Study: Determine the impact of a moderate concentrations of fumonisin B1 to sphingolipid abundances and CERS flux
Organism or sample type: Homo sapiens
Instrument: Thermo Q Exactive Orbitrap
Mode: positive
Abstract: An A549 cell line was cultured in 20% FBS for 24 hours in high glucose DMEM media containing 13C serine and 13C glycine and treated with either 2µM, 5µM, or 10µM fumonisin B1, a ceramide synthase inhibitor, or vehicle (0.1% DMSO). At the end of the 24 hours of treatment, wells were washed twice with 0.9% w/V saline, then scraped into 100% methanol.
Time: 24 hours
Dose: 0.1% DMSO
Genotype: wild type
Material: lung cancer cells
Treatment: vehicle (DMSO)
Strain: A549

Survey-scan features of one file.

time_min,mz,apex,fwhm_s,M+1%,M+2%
11.27,1447.123,5.7e5,3,107,91
11.27,919.610,4.8e5,9,-,-
11.27,695.630,4.3e5,5,-,-
11.27,520.508,4.1e5,3,-,-
11.28,1536.100,1.1e6,6,-,-
11.28,1560.100,8.5e5,5,153,79
11.28,714.506,8.3e5,9,-,-
11.28,1434.052,5.4e5,2,-,-
11.28,642.553,4.7e5,15,-,-
11.28,829.570,4.0e5,3,-,-
11.28,1521.090,3.8e5,4,-,-
11.28,613.555,3.6e5,5,-,-
11.28,429.372,3.5e5,5,-,-
11.29,842.572,1.1e6,6,-,-
11.29,1424.070,7.7e5,6,103,53
11.29,1510.085,7.2e5,6,87,-
11.29,1619.108,6.8e5,3,89,-
11.29,682.562,6.2e5,5,-,-
11.29,956.623,3.9e5,4,-,-
11.29,724.320,1.5e6,5,-,-
11.29,1450.085,1.3e6,5,85,41
11.29,744.494,1.1e6,5,50,-
11.29,700.573,8.6e5,6,71,88
11.29,657.235,5.1e5,5,-,-
11.29,1594.099,3.7e5,4,-,-
11.29,962.544,3.7e5,4,-,-
11.29,1618.096,3.1e5,4,-,-
11.30,1795.179,7.2e5,2,139,-
11.30,838.559,6.2e5,6,-,-
11.30,679.566,3.7e5,4,-,-
11.30,876.289,3.7e5,4,-,-
11.30,764.591,2.3e5,3,-,-
11.31,1571.111,1.7e6,4,89,-
11.31,1537.104,1.0e6,5,-,-
11.31,998.288,9.5e5,4,94,-
11.31,1771.179,8.7e5,3,81,-
11.31,1568.149,8.5e5,3,89,52
11.31,1670.131,5.9e5,3,-,-
11.31,1754.151,5.6e5,2,120,-
11.31,1474.085,5.3e5,9,118,-
11.31,1574.121,5.2e5,5,-,-
11.31,341.305,4.5e5,8,-,-
11.31,702.507,4.4e5,7,-,-
11.31,1001.287,3.2e5,3,-,-
11.31,1444.038,3.1e5,4,-,-
11.32,764.293,1.1e6,4,-,-
11.32,640.587,7.1e5,4,-,-
11.32,664.491,5.6e5,5,-,-
11.32,1778.151,4.8e5,2,-,-
11.32,1645.125,4.7e5,3,80,-
11.32,1634.131,3.6e5,4,-,-
11.32,378.212,2.5e5,7,-,-
11.33,681.577,7.4e5,5,-,-
11.33,721.459,6.9e5,5,-,-
11.33,1704.127,5.3e5,4,84,-
11.33,677.433,3.3e5,7,-,-
11.34,1499.100,2.0e6,5,95,54
11.34,738.542,1.4e6,5,50,-
11.34,597.488,1.3e6,5,35,-
11.34,1573.116,8.8e5,5,-,-
11.34,368.388,7.3e5,7,-,-
11.34,676.527,6.7e5,6,-,-
11.34,523.472,4.6e5,5,-,-
11.34,517.447,3.2e5,4,-,-
11.35,1456.889,1.2e6,6,72,88
11.35,1679.132,8.5e5,4,130,-
11.35,1655.131,7.0e5,4,92,88
11.35,961.540,4.5e5,4,77,-
11.35,1531.068,3.9e5,3,117,-
11.36,736.585,7.1e5,5,69,-
11.36,720.496,5.0e5,9,-,-
11.36,679.449,3.0e5,4,-,-
11.36,1497.140,3.0e5,3,-,-
11.36,714.543,1.4e6,8,-,-
11.36,1607.119,7.8e5,3,143,-
11.36,1580.112,7.2e5,4,114,109
11.36,779.538,6.1e5,12,-,-
11.36,722.462,3.8e5,3,-,-
11.36,873.774,3.4e5,3,-,-
11.36,765.562,3.3e5,4,-,-
11.37,897.773,1.5e6,12,-,-
11.37,1549.115,6.4e5,4,-,-
11.37,922.786,6.2e5,12,-,-
11.37,953.835,5.6e5,5,-,-
11.37,1551.121,5.4e5,3,-,-
11.37,1706.142,5.0e5,7,84,-
11.38,819.572,2.1e6,5,23,-
11.38,678.543,1.9e6,6,46,-
11.38,915.595,1.9e6,5,65,-
11.38,902.817,1.9e6,9,-,-
11.38,1708.157,1.2e6,4,75,47
11.38,492.426,8.4e5,7,-,-
11.38,686.556,8.1e5,4,-,-
11.38,1599.133,7.4e5,5,-,-
11.38,760.628,7.1e5,4,-,-
11.39,696.496,1.5e6,5,53,-
11.39,542.541,1.2e6,4,-,-
11.39,773.353,1.1e6,5,-,-
11.39,503.107,9.7e5,6,53,-
11.39,1483.906,8.8e5,7,72,44
11.39,788.522,5.4e5,4,-,-
11.40,577.519,1.5e6,15,60,-
11.40,1275.094,1.1e6,5,72,-
11.40,625.551,8.2e5,5,-,-
11.40,663.453,6.2e5,20,-,-
11.40,923.788,5.2e5,4,-,-
11.41,1513.103,1.2e6,13,-,-
11.41,1441.095,1.0e6,7,-,-
11.41,934.628,9.1e5,5,-,-
11.41,937.577,8.6e5,5,88,-
11.41,1548.101,8.1e5,6,-,-
11.41,1435.121,7.7e5,6,116,-
11.41,1470.193,6.7e5,6,-,-
11.41,503.431,5.3e5,6,-,-
11.41,837.536,4.6e5,6,-,-
11.41,415.036,4.3e5,4,-,-
11.42,1523.109,1.7e6,4,84,-
11.42,802.368,9.7e5,4,-,-
11.42,404.388,8.2e5,3,-,-
11.42,1550.117,7.1e5,8,-,-
11.42,495.526,6.0e5,3,-,-
11.42,741.346,5.5e5,4,-,-
11.42,1622.129,4.9e5,13,-,-
11.42,705.526,4.9e5,6,-,-
11.43,764.292,9.6e5,4,-,-
11.43,768.536,5.7e5,5,-,-
11.43,1575.128,5.1e5,7,-,-
11.43,926.817,4.7e5,7,-,-
11.43,1440.092,2.0e6,6,-,-
11.43,1476.100,2.0e6,5,93,-
11.43,1589.138,1.6e6,8,-,-
11.43,903.819,1.4e6,8,-,-
11.43,795.266,1.1e6,8,-,-
11.43,538.556,9.7e5,4,-,-
11.43,744.316,9.6e5,5,-,-
11.43,903.596,9.4e5,5,-,-
11.43,790.607,7.1e5,8,-,-
11.43,788.559,6.5e5,5,-,-
11.43,591.571,5.0e5,9,-,-
11.44,1457.922,1.8e6,3,49,-
11.44,1522.106,1.6e6,6,-,-
11.44,744.045,1.2e6,4,-,-
11.44,840.575,1.0e6,5,-,-
11.44,1635.142,8.2e5,3,87,-
11.44,1460.930,7.2e5,3,-,-
11.44,695.462,6.6e5,11,-,-
11.44,715.547,6.5e5,6,-,-
11.44,531.462,5.9e5,21,-,-
11.44,813.286,5.8e5,10,-,-
11.45,1422.054,2.1e6,6,113,85
11.45,1482.904,1.6e6,7,-,-
11.45,1440.895,1.4e6,5,90,107
11.45,804.328,8.7e5,4,-,-
11.45,1109.317,8.4e5,5,-,-
11.45,623.386,7.7e5,3,-,-
11.45,1547.098,7.6e5,8,-,-
11.45,1462.874,6.7e5,4,-,-
11.45,712.489,6.3e5,7,-,-
11.47,727.574,1.6e6,4,-,-
11.47,1623.141,7.7e5,5,-,-
11.47,836.538,5.5e5,3,-,-
11.47,1120.810,5.2e5,4,-,-
11.48,891.596,9.6e5,8,-,-
11.48,1484.071,5.9e5,4,100,-
11.48,679.448,4.2e5,6,-,-
11.49,771.513,1.8e6,8,21,-
11.49,1486.080,1.4e6,6,88,-
11.49,743.542,1.4e6,10,-,-
11.49,729.578,9.3e5,6,-,-
11.49,1109.819,9.0e5,6,92,-
11.49,886.581,7.4e5,6,-,-
11.49,1237.815,6.5e5,5,-,-
11.50,816.575,1.6e6,6,-,-
11.50,1488.892,1.1e6,5,85,59
11.50,762.600,3.2e5,3,-,-
11.50,752.522,1.6e6,8,49,-
11.50,1239.822,5.8e5,3,-,-
11.50,830.522,4.3e5,4,-,-
11.51,702.543,1.2e6,4,-,-
11.51,768.267,9.7e5,4,53,-
11.51,522.597,8.7e5,7,-,-
11.51,772.301,8.2e5,5,-,-
11.51,831.586,6.8e5,8,-,-
11.51,1577.141,6.0e5,8,-,-
11.51,746.512,4.9e5,6,-,-
11.51,733.957,4.8e5,3,-,-
11.51,737.569,3.5e5,4,-,-
11.52,651.567,1.8e6,5,55,-
11.52,1263.831,1.3e6,5,80,97
11.52,744.318,5.9e5,4,-,-
11.53,1512.099,1.5e6,6,-,-
11.53,1501.600,3.5e5,3,-,-
11.54,1448.069,1.5e6,5,110,86
11.54,1612.132,1.1e6,3,101,-
11.54,817.577,9.9e5,7,-,-
11.54,844.526,5.1e5,3,-,-
11.54,1537.104,4.8e5,5,-,-
11.54,523.600,4.6e5,7,-,-
11.55,1470.905,1.3e6,4,67,65
11.55,1266.841,5.1e5,3,-,-
